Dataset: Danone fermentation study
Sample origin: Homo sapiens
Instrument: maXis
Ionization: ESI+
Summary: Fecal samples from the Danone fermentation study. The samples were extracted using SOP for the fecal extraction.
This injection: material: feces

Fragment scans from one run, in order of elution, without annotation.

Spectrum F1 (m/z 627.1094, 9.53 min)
strong (>30%): 247.831 117.089 625.502 267.178 186.125 563.380 447.293 99.081 389.253 175.131 325.220 81.029 621.419 380.246 306.205 627.107 505.333 409.265 244.165 273.181 233.174 496.335

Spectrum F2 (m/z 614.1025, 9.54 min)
strong (>30%): 108.084 117.089 215.146 175.133 115.075 186.122 611.387 137.106 99.079 611.469 389.249 233.173 157.120 291.213 81.028
medium (5-30%): 166.128 176.793 244.166 176.136 195.151 273.192 101.096

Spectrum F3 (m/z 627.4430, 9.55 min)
strong (>30%): 117.089 267.175 247.832 625.497 317.174 621.426 233.174 447.296 286.859 563.381 81.029 99.079 305.873 186.123 215.148 244.168 306.203 505.334 302.207
medium (5-30%): 273.187 380.245 313.197

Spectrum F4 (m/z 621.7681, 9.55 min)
strong (>30%): 619.368 247.832 505.334 619.440 117.090 467.310 447.292 273.185 175.131 81.030 380.246 233.175 186.121 244.168 496.327 267.176 618.744 215.145 389.258 331.215 563.376 99.080

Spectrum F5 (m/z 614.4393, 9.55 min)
strong (>30%): 117.090 175.132 233.175 137.107 108.085 215.148 115.074 99.080 447.289 87.042 611.392 273.189 101.095 166.127 327.191
medium (5-30%): 186.124 195.147 204.152 563.384 611.481 331.221 176.791

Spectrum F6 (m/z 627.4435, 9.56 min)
strong (>30%): 247.830 625.503 186.123 81.030 621.421 563.377 505.332 215.145 267.176 389.256 627.446 117.090 409.262 99.080 305.872 273.185 317.171 467.305 447.294 233.174 244.165 302.208

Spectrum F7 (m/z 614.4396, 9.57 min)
strong (>30%): 117.089 108.085 166.128 157.120 99.081 233.175 175.132 447.293 137.106 186.125 389.252 563.372 244.167 611.473 215.146 611.393
medium (5-30%): 273.185 115.073 505.333 87.042 329.207 118.093

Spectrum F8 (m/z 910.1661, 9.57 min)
strong (>30%): 233.175 117.089 175.131 291.217 87.042 99.080 115.075 320.242 157.121 159.138
medium (5-30%): 262.197 108.086 173.118 224.168 118.094 204.154 166.125 101.096 599.430 81.028 258.166 287.183

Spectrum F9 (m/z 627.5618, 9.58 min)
strong (>30%): 625.618 186.158 247.877 447.375 621.541 389.326 117.112 317.234 305.932 438.373 325.282 215.186 267.227 99.098 175.164 244.211 563.482 505.426 273.239 233.220 157.135 286.916

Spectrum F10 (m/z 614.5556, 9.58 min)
strong (>30%): 117.112 108.106 175.164 233.216 137.132 99.098 215.189 115.097 87.058
medium (5-30%): 447.370 505.438 81.046 244.209 166.161 329.273 195.186 196.175 611.502 157.153 186.159 195.840 389.321

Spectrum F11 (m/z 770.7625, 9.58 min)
strong (>30%): 262.301 590.662
medium (5-30%): 752.745 263.308 753.754 280.315 572.650 591.665 573.656 87.060 767.667 485.374 754.749 250.298 245.273 768.681 215.190 574.659
weak (<5%): 115.094 483.365 233.273 560.644

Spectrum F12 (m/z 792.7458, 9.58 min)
strong (>30%): 792.748
medium (5-30%): 87.059 790.712
weak (<5%): 482.401 789.770 789.728 747.624 175.167 789.261 273.259 642.053 790.199 788.717 166.124 423.443 489.434 788.675 789.590 656.316 747.124 319.252 631.533

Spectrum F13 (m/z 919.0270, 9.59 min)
strong (>30%): 117.134 916.970 917.472 273.292 679.718 175.199 621.656 737.781 795.844 244.258 505.529 447.465 215.227 302.322 563.591 99.117 233.263 853.910 389.405 186.194 115.117 101.134

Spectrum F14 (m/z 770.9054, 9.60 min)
strong (>30%): 590.775 752.888 753.903 572.763 87.075 175.199 591.768 117.135 768.886 767.813 505.530
medium (5-30%): 754.906 485.467 767.909 573.762 189.205 262.286 485.430 186.194 324.021 515.068 233.271

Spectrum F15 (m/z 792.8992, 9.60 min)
strong (>30%): 792.889
medium (5-30%): 788.821 790.861 789.831 166.159 789.861 223.184 87.077 175.212 157.184 81.062 525.547 291.337 81.099 788.872
weak (<5%): 99.116 391.394 747.763 505.531 790.737 785.180 445.409

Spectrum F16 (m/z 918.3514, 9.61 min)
strong (>30%): 117.112 175.165 916.796 244.211 302.264 273.238 101.113 621.533 215.184 331.292 186.159 233.219 737.638 99.098 563.482 679.585 447.380 505.433 389.332 157.151 795.690 115.096

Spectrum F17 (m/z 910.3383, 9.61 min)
strong (>30%): 117.111 175.164 291.269 233.218 262.247 101.114 115.095 195.183 204.190
medium (5-30%): 99.098 87.058 108.105 157.151 231.202 320.300 159.168 329.309 906.456 908.301 465.432 863.747 407.380

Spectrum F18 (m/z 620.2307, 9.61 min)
strong (>30%): 247.878 117.112 447.377 389.322 175.166 186.157 505.428 467.396 409.342 244.211 81.046 438.371 273.241 215.184 99.100 563.478 380.317 248.211 371.311 233.221 438.874 157.131

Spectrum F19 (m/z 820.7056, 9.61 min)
strong (>30%): 820.708 818.229 818.742
medium (5-30%): 816.700 117.112 175.164 337.172 81.045 99.099 764.669 157.149 817.235 764.343 797.712 816.797 765.022 817.783 262.244 204.191 816.192 817.738 817.195

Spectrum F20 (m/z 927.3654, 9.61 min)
strong (>30%): 737.641 621.537 679.583 505.430 795.695 563.483 447.378 117.112 389.325 738.644 853.749 923.183 911.801 233.218 680.594 796.695 175.164 99.098
medium (5-30%): 622.535 927.370 854.757 564.484

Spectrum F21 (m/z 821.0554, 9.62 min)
strong (>30%): 821.054 818.577 818.071
medium (5-30%): 819.083 117.089 99.079 764.862 764.188 175.132 157.122 764.522 798.053 797.536 817.572 87.042 365.138 81.028 337.113 649.471
weak (<5%): 101.093 235.163 818.369

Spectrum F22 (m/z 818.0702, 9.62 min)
strong (>30%): 815.555 814.541 816.063 816.566 815.049 818.075
medium (5-30%): 764.866 157.122 175.129 797.567 764.528 117.088 797.543 438.287 487.332 701.464 469.312 798.556 353.238 798.054 338.111 400.255

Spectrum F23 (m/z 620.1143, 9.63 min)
strong (>30%): 447.292 247.831 117.090 505.331 438.283 81.031 99.079 186.125 313.197 157.121 175.138 215.144 380.244 267.177 227.199 389.258 409.268 409.763 563.382 322.207 233.174 101.096

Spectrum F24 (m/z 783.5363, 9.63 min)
strong (>30%): 783.533 781.879
medium (5-30%): 781.207 781.534 780.558 779.507 781.926 117.088 157.123 780.531 781.597 699.493 737.488 779.569 159.135 621.419 502.294 780.610 524.341 115.073 274.827 505.340

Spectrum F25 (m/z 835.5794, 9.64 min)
strong (>30%): 835.577 87.043
medium (5-30%): 833.612 833.106 117.089 157.121 438.285 344.902 554.378 99.079 496.332 670.957 101.097 175.133 621.420 215.169 795.546 783.884 467.306 166.129 447.291 389.255

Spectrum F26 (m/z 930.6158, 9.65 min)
strong (>30%): 930.622 928.641 928.141
medium (5-30%): 795.544 679.459 621.421 737.500 927.193 117.090 505.333 853.577 926.685 907.620 87.043 389.251 563.372 175.130 927.694 447.295 622.417 920.656 99.080

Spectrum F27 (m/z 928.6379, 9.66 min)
strong (>30%): 928.645 87.042 563.377 737.501 679.460 117.089 621.416 447.292 908.124 853.579 795.540 389.250 926.695
medium (5-30%): 908.619 907.608 911.625 505.333 925.657 313.200 738.500 926.171 854.589

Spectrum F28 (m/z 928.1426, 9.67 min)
strong (>30%): 928.141 87.043 621.414
medium (5-30%): 679.462 563.376 908.114 737.505 117.091 925.658 907.609 505.333 447.291 795.549 926.161 389.250 853.582 99.081 175.130 331.227 738.512 911.651 680.470

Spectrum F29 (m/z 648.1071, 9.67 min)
strong (>30%): 337.105 648.108
medium (5-30%): 338.106 645.503 361.235
weak (<5%): 646.441 117.089

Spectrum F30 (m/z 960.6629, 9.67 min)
strong (>30%): 960.668
medium (5-30%): 792.598 958.688 958.177 957.682 853.590 956.674 793.604 87.042
weak (<5%): 932.170 795.536 957.165 931.644 505.348 679.454 958.346 99.079 337.099 447.293 621.424 233.183 157.117

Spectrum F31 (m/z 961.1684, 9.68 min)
strong (>30%): 961.167 959.654
medium (5-30%): 958.688 958.186 959.184 792.604 957.184 957.685 679.473
weak (<5%): 563.376 175.131 793.603 957.626 931.639 932.138 737.502 853.587 87.043 233.173 117.086 932.664 795.526

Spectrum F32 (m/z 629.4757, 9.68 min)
strong (>30%): 629.467 317.171
medium (5-30%): 318.174 117.091 626.507 345.203 447.293 273.188 233.177 627.448 306.203 247.832 267.180 215.141 525.342 175.131 409.265 81.030 563.373 621.414 99.079 467.312

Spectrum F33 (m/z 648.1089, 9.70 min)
strong (>30%): 648.108 337.104
medium (5-30%): 338.109 646.460 117.090 645.502 81.031 361.233 267.174 646.515
weak (<5%): 186.123 247.830 621.414 215.145 233.175 244.165 175.131 640.765 99.080 389.248 608.418 306.209

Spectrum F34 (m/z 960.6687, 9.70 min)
strong (>30%): 960.667
medium (5-30%): 958.193 958.696 957.176 957.682
weak (<5%): 175.133 737.497 795.542 563.379 117.090 505.342 911.619 447.300 958.598 853.585 679.455 621.438 337.102 931.650 792.593 958.318 956.659

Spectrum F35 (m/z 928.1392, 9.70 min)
strong (>30%): 87.043 928.142 908.121 908.623 907.617
medium (5-30%): 505.328 737.502 925.669 679.463 563.377 621.417 926.156 117.088 909.122 924.648 233.175 389.260 853.585 244.161 920.636 81.030 287.184

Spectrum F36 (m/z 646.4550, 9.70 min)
strong (>30%): 337.104
medium (5-30%): 117.090 99.078 186.125 643.496 325.226 247.829 81.030 273.195 215.146 561.357 608.428 447.301 286.185 286.860 467.808 302.213 371.242 505.334 87.046 526.354 329.190

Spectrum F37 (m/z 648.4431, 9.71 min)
strong (>30%): 648.442 337.103
medium (5-30%): 247.828 117.091 244.166 267.177 338.107 646.453
weak (<5%): 99.078 186.125 175.132 233.177 81.030 215.147 608.414 646.797 331.224 646.135 305.874 621.411 645.506 302.209

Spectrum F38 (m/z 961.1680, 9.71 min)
strong (>30%): 961.171
medium (5-30%): 959.661 958.688 958.187 959.194 957.672
weak (<5%): 679.468 117.090 737.505 447.289 621.417 175.130 853.587 795.544 957.180 389.248 563.377 680.462 505.341 796.541 115.072 99.077

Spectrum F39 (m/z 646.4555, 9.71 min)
strong (>30%): 337.103 563.374 621.417 248.167
medium (5-30%): 643.454 175.132 273.188 447.294 115.074 117.087 525.343 99.079 467.311 215.143 157.119 608.425 101.096 255.158 305.872 233.173 267.178 306.207

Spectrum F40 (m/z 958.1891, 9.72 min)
strong (>30%): 958.189
medium (5-30%): 563.376 621.417 795.552 117.089 679.457 956.206 737.514 186.120 447.292 853.580 99.081 680.445 175.133 793.520 796.544 911.619 854.583 389.252 505.333 418.289 561.372

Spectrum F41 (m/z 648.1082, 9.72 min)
strong (>30%): 648.109 337.104
medium (5-30%): 117.090 215.145 247.830
weak (<5%): 175.131 81.030 186.123 267.178 338.110 621.424 273.188 389.253 233.173 87.043 646.451 325.219 563.372 438.293 409.263 248.162 505.340

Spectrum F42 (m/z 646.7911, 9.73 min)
strong (>30%): 337.105 267.179
medium (5-30%): 447.292 117.089 389.247 247.829 99.079 505.333 496.329 563.371 215.145 313.198 621.421 186.125 157.102 233.174 438.290 302.210 81.031 244.164 467.305 545.362

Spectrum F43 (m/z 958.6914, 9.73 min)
strong (>30%): 958.684 737.504
medium (5-30%): 563.374 679.458 117.089 621.419 795.542 87.043 956.709 957.189 115.077 622.427 447.287 233.172 911.637 955.713 738.503 175.133 853.585 99.079 912.624 561.364

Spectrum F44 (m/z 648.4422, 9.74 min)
strong (>30%): 648.444
medium (5-30%): 337.104 267.178 247.832
weak (<5%): 117.090 621.421 305.871 99.079 186.126 447.291 175.133 338.105 215.146 244.163 505.337 233.174 563.379 438.289 646.440 325.220 81.030 467.304

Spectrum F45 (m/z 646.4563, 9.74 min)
strong (>30%): 337.103 267.176 247.829 117.089 621.414 186.122 447.294 389.249 305.870 438.289 467.306 563.377 325.220 99.081 646.455 273.181 505.331 233.177
medium (5-30%): 175.132 380.243 409.267 643.485

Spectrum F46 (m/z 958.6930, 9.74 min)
strong (>30%): 958.690
medium (5-30%): 621.412 679.464 795.546 563.375 737.498 117.088 505.335 853.586 955.711 957.191 175.132 956.215 911.625 738.506 447.296 503.312 87.043 854.592 389.257 793.518 99.079

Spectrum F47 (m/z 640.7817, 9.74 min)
strong (>30%): 638.427 337.103 638.092 247.829 117.090 389.252 447.292 638.759 409.268 467.304 351.224 244.166
medium (5-30%): 233.175 186.124 438.283 496.326 175.131 81.030 248.165 621.420 267.171 554.374

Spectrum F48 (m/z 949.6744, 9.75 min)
strong (>30%): 946.144 945.646 946.647 117.090 947.149
medium (5-30%): 273.187 244.163 175.132 947.649 331.232 233.174 389.263 853.589 795.538 563.383 621.414 215.148 505.334 159.137 302.206 737.505 115.074

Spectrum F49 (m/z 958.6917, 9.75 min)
strong (>30%): 958.694
medium (5-30%): 679.460 955.704 737.504 117.089 957.173 956.213 795.548 505.339 621.416 853.590 447.294 563.379 175.133 99.078 389.254 680.457 956.727 911.628 738.514 796.561 950.180

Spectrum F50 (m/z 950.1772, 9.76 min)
strong (>30%): 946.147 946.648 117.089 945.645 273.187 679.453
medium (5-30%): 737.505 947.155 215.142 175.133 853.582 389.257 505.341 795.541 447.291 621.424 157.120 563.375 331.227 99.077 302.205 680.471

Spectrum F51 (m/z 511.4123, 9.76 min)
strong (>30%): 511.412 142.936 508.582
medium (5-30%): 509.585 509.502 282.279 253.260 254.244 227.142 283.174 509.305 271.278 281.308 142.888
weak (<5%): 509.257 508.281 177.082 469.172 489.806 150.137 282.222 405.148

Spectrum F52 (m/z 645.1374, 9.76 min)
strong (>30%): 117.090 99.079 505.333 389.248 621.415 247.831 267.177 186.125 467.311 286.856 447.294 81.030 175.132 325.220 563.374 554.369 409.268 438.290 361.233 302.207 273.184 641.440

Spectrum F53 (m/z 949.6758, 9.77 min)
strong (>30%): 946.143 945.642 117.090 946.646 233.175 244.167 302.209 175.132
medium (5-30%): 360.248 215.145 273.186 795.541 947.152 505.343 331.230 737.500 679.457 99.079 563.377 186.125 157.122 389.256

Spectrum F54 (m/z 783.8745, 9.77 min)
strong (>30%): 783.874
medium (5-30%): 781.879 782.225 781.533 117.090 780.564 781.212 99.079 762.506 554.876 87.041 229.141 737.503 776.209 554.365 363.917 247.831
weak (<5%): 233.174 496.333 525.358 157.125 612.429

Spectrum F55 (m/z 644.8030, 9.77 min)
strong (>30%): 117.091 389.251 447.291 505.336 247.829 81.030 186.124 621.421 438.289 175.132 215.144 248.164 273.186 331.215 380.245 99.080 409.266 233.172 563.377
medium (5-30%): 496.327 267.175 467.308

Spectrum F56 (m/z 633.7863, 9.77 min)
strong (>30%): 117.091 631.496 108.085 175.135 319.187 233.174 99.078 505.335 215.150 631.453 81.031 244.167 291.214 157.122 87.042 447.293 118.094 293.199
medium (5-30%): 166.125 195.146 429.277 273.191

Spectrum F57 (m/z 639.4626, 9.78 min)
strong (>30%): 247.828 117.090 380.249 496.326 389.248 267.176 99.079 215.145 371.242 438.295 447.295 505.334 467.309 325.198 81.030 637.436 380.748 563.377 233.176 337.106 409.265 157.102

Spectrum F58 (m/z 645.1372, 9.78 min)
strong (>30%): 267.178 117.089 247.829 186.123 447.293 505.334 409.266 244.166 175.131 215.144 563.380 305.875 467.309 99.079 81.030 438.286 302.208 621.414 313.198 273.186 233.174 389.251

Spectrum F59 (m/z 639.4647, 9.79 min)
strong (>30%): 117.090 247.829 447.293 389.247 267.175 233.176 438.286 305.872 175.131 186.126 273.185 325.197 505.334 115.075 563.376 215.144 380.245 525.348 99.078 496.336 302.208 157.104

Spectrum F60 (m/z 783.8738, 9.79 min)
strong (>30%): 783.877
medium (5-30%): 781.883 782.221 781.538 781.208 87.043 780.580 117.091 175.130 447.291 737.507 305.872
weak (<5%): 99.079 380.245 438.289 409.268 621.413 554.384 776.552 157.125 363.912 371.235

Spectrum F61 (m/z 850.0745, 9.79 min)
strong (>30%): 850.077
medium (5-30%): 847.606 848.103 846.910 847.090 826.564 805.520 846.568 808.000 846.060 846.622 374.257 847.253 805.474 827.068 87.042 648.135
weak (<5%): 157.126 679.522 429.268 574.894 177.123

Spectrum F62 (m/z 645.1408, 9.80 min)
strong (>30%): 447.294 247.830 621.417 117.090 409.267 389.252 438.288 505.335 467.311 186.123 305.873 215.147 302.207 267.177 563.376 273.186 244.165 233.175 81.029 496.331 99.079 640.787

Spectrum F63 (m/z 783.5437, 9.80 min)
strong (>30%): 783.535
medium (5-30%): 781.879 781.206 781.536 325.217 175.133 438.291 781.594 117.090 780.561 738.501 87.042
weak (<5%): 526.354 779.598 679.454 363.917 467.318 305.876 389.245 313.201 621.407 779.512
